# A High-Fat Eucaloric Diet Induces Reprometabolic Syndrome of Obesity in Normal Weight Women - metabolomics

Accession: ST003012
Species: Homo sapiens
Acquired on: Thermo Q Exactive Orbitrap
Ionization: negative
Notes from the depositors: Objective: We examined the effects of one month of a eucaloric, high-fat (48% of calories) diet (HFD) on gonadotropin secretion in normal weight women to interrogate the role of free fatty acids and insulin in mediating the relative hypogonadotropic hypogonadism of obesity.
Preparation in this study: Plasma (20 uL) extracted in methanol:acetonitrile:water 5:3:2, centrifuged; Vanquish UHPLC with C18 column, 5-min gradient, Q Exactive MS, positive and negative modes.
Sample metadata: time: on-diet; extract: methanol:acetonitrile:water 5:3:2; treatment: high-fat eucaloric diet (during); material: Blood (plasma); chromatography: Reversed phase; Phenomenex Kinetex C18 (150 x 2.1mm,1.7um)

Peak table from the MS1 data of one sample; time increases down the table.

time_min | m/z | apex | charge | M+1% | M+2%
1.61 | 398.930 | 2.1e4 | - | - | -
1.61 | 392.941 | 1.9e4 | - | - | -
1.61 | 376.928 | 2.9e5 | - | - | -
1.61 | 400.910 | 2.8e5 | 1 | 8 | 27
1.61 | 430.899 | 2.4e5 | - | - | -
1.61 | 498.887 | 2.3e5 | 1 | 7 | 17
1.61 | 468.897 | 2.0e5 | - | - | -
1.61 | 566.874 | 1.3e5 | - | - | -
1.61 | 552.859 | 1.2e5 | - | - | -
1.61 | 322.956 | 1.1e5 | - | - | -
1.61 | 634.862 | 1.0e5 | - | - | -
1.61 | 528.876 | 9.9e4 | - | - | -
1.61 | 650.836 | 8.2e4 | - | - | -
1.61 | 386.930 | 8.2e4 | - | - | -
1.61 | 536.884 | 8.0e4 | - | - | -
1.61 | 460.889 | 7.6e4 | - | - | -
1.61 | 596.864 | 7.3e4 | - | - | -
1.61 | 542.892 | 7.2e4 | - | - | -
1.61 | 506.874 | 7.0e4 | - | - | -
1.61 | 438.886 | 6.6e4 | - | - | -
1.61 | 181.976 | 5.9e4 | - | - | -
1.61 | 590.836 | 5.8e4 | - | - | -
1.61 | 636.820 | 5.8e4 | - | - | -
1.61 | 536.863 | 5.7e4 | - | - | -
1.61 | 474.905 | 5.4e4 | - | - | -
1.61 | 470.892 | 5.4e4 | - | - | -
1.61 | 620.846 | 5.0e4 | - | - | -
1.61 | 406.917 | 4.7e4 | - | - | -
1.61 | 604.851 | 4.6e4 | - | - | -
1.61 | 452.903 | 4.6e4 | - | - | -
1.61 | 378.925 | 4.0e4 | - | - | -
1.61 | 620.824 | 3.9e4 | - | - | -
1.61 | 680.826 | 3.9e4 | - | - | -
1.61 | 454.918 | 3.8e4 | - | - | -
1.61 | 446.912 | 3.7e4 | - | - | -
1.61 | 604.872 | 3.7e4 | - | - | -
1.61 | 514.900 | 3.7e4 | - | - | -
1.61 | 658.823 | 3.6e4 | - | - | -
1.61 | 584.846 | 3.5e4 | - | - | -
1.61 | 336.971 | 3.4e4 | - | - | -
1.61 | 484.908 | 3.3e4 | - | - | -
1.61 | 384.916 | 3.2e4 | - | - | -
1.61 | 550.879 | 2.9e4 | - | - | -
1.61 | 726.811 | 2.7e4 | - | - | -
1.61 | 568.872 | 2.7e4 | - | - | -
1.61 | 734.798 | 2.5e4 | - | - | -
1.61 | 554.856 | 2.4e4 | - | - | -
1.62 | 113.988 | 3.4e5 | - | - | -
1.62 | 362.912 | 3.3e5 | 1 | 6 | 16
1.62 | 484.871 | 1.9e5 | - | - | -
1.62 | 308.940 | 1.5e5 | - | - | -
1.62 | 318.943 | 1.2e5 | - | - | -
1.62 | 372.915 | 1.0e5 | - | - | -
1.62 | 582.849 | 1.0e5 | - | - | -
1.62 | 370.899 | 5.7e4 | - | - | -
1.62 | 440.902 | 5.3e4 | - | - | -
1.62 | 468.876 | 4.5e4 | - | - | -
1.62 | 674.797 | 4.4e4 | - | - | -
1.62 | 612.838 | 3.3e4 | - | - | -
1.62 | 688.810 | 3.1e4 | - | - | -
1.62 | 544.850 | 3.1e4 | - | - | -
1.62 | 636.798 | 2.7e4 | - | - | -
1.62 | 212.961 | 2.5e4 | - | - | -
1.62 | 416.884 | 2.6e5 | - | - | -
1.62 | 210.962 | 2.5e5 | - | - | -
1.62 | 514.861 | 1.2e5 | - | - | -
1.62 | 568.832 | 8.5e4 | - | - | -
1.62 | 392.902 | 8.0e4 | - | - | -
1.62 | 522.848 | 7.8e4 | - | - | -
1.62 | 456.876 | 6.8e4 | - | - | -
1.62 | 606.810 | 6.2e4 | - | - | -
1.62 | 502.842 | 4.8e4 | - | - | -
1.62 | 552.837 | 3.7e4 | - | - | -
1.62 | 324.914 | 3.7e4 | - | - | -
1.62 | 758.759 | 3.1e4 | - | - | -
1.62 | 240.952 | 2.9e4 | - | - | -
1.62 | 310.938 | 2.7e4 | - | - | -
1.62 | 182.967 | 2.6e4 | - | - | -
1.62 | 540.820 | 2.2e4 | - | - | -
1.63 | 294.924 | 2.7e5 | - | - | -
1.63 | 304.927 | 2.1e5 | - | - | -
1.63 | 388.889 | 1.6e5 | - | - | -
1.63 | 500.845 | 1.4e5 | - | - | -
1.63 | 446.873 | 1.2e5 | - | - | -
1.63 | 334.917 | 1.0e5 | - | - | -
1.63 | 538.822 | 9.7e4 | - | - | -
1.63 | 454.861 | 8.9e4 | - | - | -
1.63 | 250.955 | 8.0e4 | - | - | -
1.63 | 584.806 | 7.2e4 | - | - | -
1.63 | 213.085 | 7.0e4 | - | - | -
1.63 | 418.879 | 6.9e4 | - | - | -
1.63 | 622.783 | 6.6e4 | - | - | -
1.63 | 530.835 | 6.2e4 | - | - | -
1.63 | 598.823 | 5.0e4 | - | - | -
1.63 | 486.867 | 4.6e4 | - | - | -
1.63 | 690.770 | 4.4e4 | - | - | -
1.63 | 706.744 | 4.2e4 | - | - | -
1.63 | 296.922 | 4.2e4 | - | - | -
1.63 | 652.795 | 3.9e4 | - | - | -
1.63 | 600.781 | 3.8e4 | - | - | -
1.63 | 114.979 | 3.7e4 | - | - | -
1.63 | 484.850 | 3.2e4 | - | - | -
1.63 | 518.817 | 3.0e4 | - | - | -
1.63 | 322.900 | 2.9e4 | - | - | -
1.63 | 380.883 | 2.9e4 | - | - | -
1.63 | 448.871 | 2.8e4 | - | - | -
1.63 | 516.858 | 2.8e4 | - | - | -
1.63 | 316.928 | 2.7e4 | - | - | -
1.63 | 668.769 | 2.7e4 | - | - | -
1.63 | 624.781 | 2.6e4 | - | - | -
1.63 | 568.811 | 2.5e4 | - | - | -
1.63 | 166.011 | 2.1e4 | - | - | -
1.63 | 476.862 | 1.9e4 | - | - | -
1.63 | 158.006 | 1.8e4 | - | - | -
1.64 | 364.870 | 2.8e5 | 1 | 7 | 20
1.64 | 320.901 | 2.6e5 | - | - | -
1.64 | 236.939 | 2.5e5 | - | - | -
1.64 | 432.858 | 2.0e5 | - | - | -
1.64 | 404.863 | 1.6e5 | - | - | -
1.64 | 378.886 | 1.4e5 | - | - | -
1.64 | 470.834 | 9.8e4 | - | - | -
1.64 | 516.819 | 9.3e4 | - | - | -
1.64 | 386.873 | 9.1e4 | - | - | -
1.64 | 448.832 | 8.2e4 | - | - | -
1.64 | 554.796 | 8.2e4 | - | - | -
1.64 | 302.912 | 7.6e4 | - | - | -
1.64 | 310.898 | 7.0e4 | - | - | -
1.64 | 472.850 | 6.8e4 | - | - | -
1.64 | 226.936 | 5.9e4 | - | - | -
1.64 | 570.770 | 5.8e4 | - | - | -
1.64 | 638.757 | 5.4e4 | - | - | -
1.64 | 434.854 | 5.1e4 | - | - | -
1.64 | 462.847 | 5.0e4 | - | - | -
1.64 | 488.824 | 4.4e4 | - | - | -
1.64 | 532.793 | 4.0e4 | - | - | -
1.64 | 338.874 | 3.9e4 | - | - | -
1.64 | 406.861 | 3.2e4 | - | - | -
1.64 | 394.860 | 3.2e4 | - | - | -
1.64 | 450.829 | 2.9e4 | - | - | -
1.64 | 332.902 | 2.8e4 | - | - | -
1.64 | 158.969 | 2.7e4 | - | - | -
1.64 | 238.938 | 2.5e4 | - | - | -
1.64 | 129.975 | 2.5e4 | - | - | -
1.64 | 314.917 | 2.4e4 | - | - | -
1.64 | 556.793 | 2.4e4 | - | - | -
1.64 | 722.717 | 2.2e4 | - | - | -
1.64 | 608.807 | 2.1e4 | - | - | -
1.64 | 382.842 | 2.1e4 | - | - | -
1.64 | 390.887 | 2.0e4 | - | - | -
1.64 | 398.878 | 1.5e4 | - | - | -
1.64 | 296.883 | 2.1e5 | - | - | -
1.64 | 252.914 | 2.1e5 | - | - | -
1.64 | 212.921 | 1.8e5 | - | - | -
1.64 | 336.875 | 1.7e5 | - | - | -
1.64 | 218.963 | 1.4e5 | - | - | -
1.64 | 168.951 | 1.3e5 | - | - | -
1.64 | 318.885 | 1.1e5 | - | - | -
1.64 | 420.837 | 8.1e4 | - | - | -
1.64 | 402.847 | 7.9e4 | - | - | -
1.64 | 380.844 | 7.6e4 | - | - | -
1.64 | 200.889 | 6.7e4 | - | - | -
1.64 | 486.808 | 6.1e4 | - | - | -
1.64 | 298.881 | 4.3e4 | - | - | -
1.64 | 502.783 | 3.1e4 | - | - | -
1.64 | 254.912 | 3.0e4 | - | - | -
1.64 | 268.878 | 1.8e4 | - | - | -
1.64 | 270.886 | 1.8e4 | - | - | -
1.64 | 140.979 | 1.6e4 | - | - | -
1.65 | 334.860 | 8.5e4 | - | - | -
1.65 | 268.888 | 7.8e4 | - | - | -
1.65 | 352.849 | 5.1e4 | - | - | -
1.65 | 418.821 | 3.9e4 | - | - | -
1.65 | 214.919 | 3.1e4 | - | - | -
1.65 | 184.925 | 3.1e4 | - | - | -
1.65 | 358.878 | 1.9e4 | - | - | -
1.66 | 266.872 | 6.0e4 | - | - | -
1.66 | 229.059 | 4.2e4 | - | - | -
1.66 | 330.891 | 3.9e4 | - | - | -
1.66 | 252.896 | 2.6e4 | - | - | -
1.66 | 346.865 | 2.4e4 | - | - | -
1.66 | 374.852 | 2.1e4 | - | - | -
1.66 | 143.969 | 1.3e4 | - | - | -
1.66 | 100.963 | 2.3e5 | - | - | -
1.66 | 250.898 | 1.7e5 | - | - | -
1.66 | 144.953 | 1.5e5 | - | - | -
1.66 | 118.930 | 4.8e4 | - | - | -
1.66 | 350.833 | 2.2e4 | - | - | -
1.66 | 306.865 | 2.1e4 | - | - | -
1.66 | 300.859 | 2.0e4 | - | - | -
1.67 | 216.898 | 4.8e4 | - | - | -
1.67 | 262.904 | 4.3e4 | - | - | -
1.67 | 284.886 | 4.3e4 | - | - | -
1.67 | 290.891 | 3.8e4 | - | - | -
1.67 | 340.881 | 3.3e4 | - | - | -
1.67 | 306.833 | 2.6e4 | - | - | -
1.67 | 264.914 | 2.0e4 | - | - | -
1.68 | 234.924 | 2.1e5 | - | - | -
1.68 | 257.066 | 5.8e4 | - | - | -
1.68 | 232.925 | 5.3e4 | - | - | -
1.68 | 222.903 | 4.9e4 | - | - | -
